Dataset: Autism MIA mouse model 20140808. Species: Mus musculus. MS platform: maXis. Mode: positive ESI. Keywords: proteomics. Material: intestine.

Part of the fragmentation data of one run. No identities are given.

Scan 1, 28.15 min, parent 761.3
184.1  4; 299.1  100; 300.1  24; 475.2  40; 475.2  5; 476.2  11; 477.2  4; 583.2  3; 585.3  5; 761.3  8

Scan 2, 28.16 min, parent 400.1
287.1  36; 299.1  100; 300.1  56; 301.2  38; 312.1  36; 321.1  52; 321.6  46; 325.1  51; 343.1  39; 361.1  39

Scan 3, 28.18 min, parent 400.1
287.1  38; 299.1  100; 300.1  42; 321.1  30; 321.3  23; 337.1  24; 343.1  25; 355.1  40; 361.0  27; 361.1  57

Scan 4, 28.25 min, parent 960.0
666.8  31; 672.0  29; 800.6  38; 814.2  33; 861.0  32; 877.6  33; 879.7  32; 886.1  39; 902.2  38; 960.0  100

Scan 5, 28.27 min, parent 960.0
217.1  27; 233.2  38; 310.2  27; 315.6  27; 423.8  26; 791.1  31; 852.8  31; 888.1  33; 959.7  35; 960.0  100

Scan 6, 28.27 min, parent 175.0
73.9  37; 122.0  43; 133.0  40; 135.0  37; 138.9  79; 141.6  32; 156.0  31; 157.0  100; 159.0  32; 175.0  39

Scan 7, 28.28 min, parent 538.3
444.3  38; 458.9  38; 480.5  62; 498.5  100; 507.5  48; 508.0  50; 510.0  36; 510.5  40; 519.0  38; 531.6  45

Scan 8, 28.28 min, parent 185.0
102.0  47; 116.0  39; 118.9  39; 134.0  100; 134.5  49; 138.1  46; 139.8  40; 148.9  40; 158.4  41; 164.0  41

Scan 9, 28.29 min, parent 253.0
165.9  26; 170.0  24; 192.9  30; 198.9  24; 212.6  29; 213.0  25; 235.0  100; 236.9  35; 249.9  30; 253.0  25

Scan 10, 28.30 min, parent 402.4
71.0  30; 195.1  32; 200.1  30; 241.1  30; 283.3  37; 284.3  34; 299.1  100; 312.1  38; 344.1  34; 355.1  33

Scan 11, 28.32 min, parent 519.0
147.1  45; 174.9  43; 175.2  39; 398.2  48; 451.5  37; 480.3  100; 480.5  41; 498.5  49; 507.5  98; 508.0  46

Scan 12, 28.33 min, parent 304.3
177.0  51; 196.9  60; 243.2  50; 253.9  45; 273.9  50; 277.9  41; 281.2  57; 281.4  41; 293.9  41; 304.3  100

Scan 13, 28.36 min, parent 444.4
135.1  49; 157.1  47; 317.1  52; 384.8  50; 393.2  45; 399.3  47; 407.6  44; 410.7  50; 411.3  54; 444.4  100

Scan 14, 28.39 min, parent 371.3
112.7  30; 167.1  28; 268.3  100; 268.3  44; 269.3  32; 334.2  29; 358.4  29; 361.6  31; 366.9  35; 369.3  30

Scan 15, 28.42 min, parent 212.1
125.0  51; 134.0  55; 134.1  53; 147.0  59; 157.9  100; 176.0  50; 176.6  46; 184.1  49; 189.6  51; 212.2  47

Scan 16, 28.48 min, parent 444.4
125.0  37; 146.1  40; 156.1  39; 174.9  39; 243.0  38; 264.6  37; 390.3  43; 390.6  38; 419.8  37; 444.4  100

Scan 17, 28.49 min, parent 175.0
101.0  40; 120.9  41; 134.0  45; 134.9  39; 138.9  42; 152.9  46; 157.0  54; 161.0  41; 173.0  50; 175.0  100

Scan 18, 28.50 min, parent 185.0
100.9  49; 102.0  47; 116.0  61; 117.2  47; 125.0  100; 134.0  70; 143.0  59; 153.5  50; 157.0  62; 161.0  49

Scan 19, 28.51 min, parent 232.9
113.0  56; 124.2  48; 158.9  100; 173.9  49; 175.9  52; 178.9  57; 202.4  59; 203.1  96; 217.4  51; 218.9  46

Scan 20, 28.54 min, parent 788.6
184.1  100; 185.1  30; 442.2  35; 521.8  47; 535.8  34; 601.5  41; 660.5  34; 683.2  36; 766.9  36; 788.6  44

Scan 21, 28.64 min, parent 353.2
129.0  23; 191.5  24; 226.1  22; 244.1  22; 254.3  23; 269.9  23; 285.0  21; 343.6  29; 347.1  22; 353.2  100

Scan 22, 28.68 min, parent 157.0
74.6  51; 98.0  50; 107.0  48; 116.0  58; 125.0  54; 125.0  62; 134.0  100; 134.9  49; 143.0  62; 143.0  54

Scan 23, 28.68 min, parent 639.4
109.1  35; 141.0  35; 187.1  100; 289.3  36; 463.3  35; 464.3  48; 465.9  33; 519.3  33; 560.8  35; 637.4  36

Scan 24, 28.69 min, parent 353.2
230.9  41; 231.9  29; 263.1  25; 264.9  28; 300.4  32; 308.2  35; 327.2  26; 338.2  38; 353.2  100; 353.2  27

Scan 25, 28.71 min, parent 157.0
96.5  24; 112.0  27; 117.0  23; 118.0  26; 125.0  24; 134.0  100; 134.4  27; 135.0  28; 143.0  27; 144.0  25

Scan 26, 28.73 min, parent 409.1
173.1  85; 262.8  86; 291.1  94; 311.1  83; 322.1  85; 366.9  97; 375.0  80; 378.9  83; 379.2  100; 393.3  86

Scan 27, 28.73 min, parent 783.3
104.1  59; 322.1  43; 363.1  47; 375.1  47; 485.2  100; 532.6  45; 694.7  43; 727.7  63; 736.0  43; 783.3  75

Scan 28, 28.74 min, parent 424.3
263.2  38; 278.6  38; 287.1  37; 300.1  40; 315.6  37; 331.2  38; 353.2  48; 365.0  40; 411.1  43; 424.3  100

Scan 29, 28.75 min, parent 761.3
184.1  11; 241.1  16; 299.1  34; 301.2  8; 475.2  100; 475.2  9; 476.2  36; 477.2  18; 759.3  6; 761.3  19

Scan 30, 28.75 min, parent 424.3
285.3  50; 311.9  59; 319.6  57; 321.6  47; 333.1  49; 342.9  49; 346.4  53; 362.0  46; 384.9  50; 424.3  100
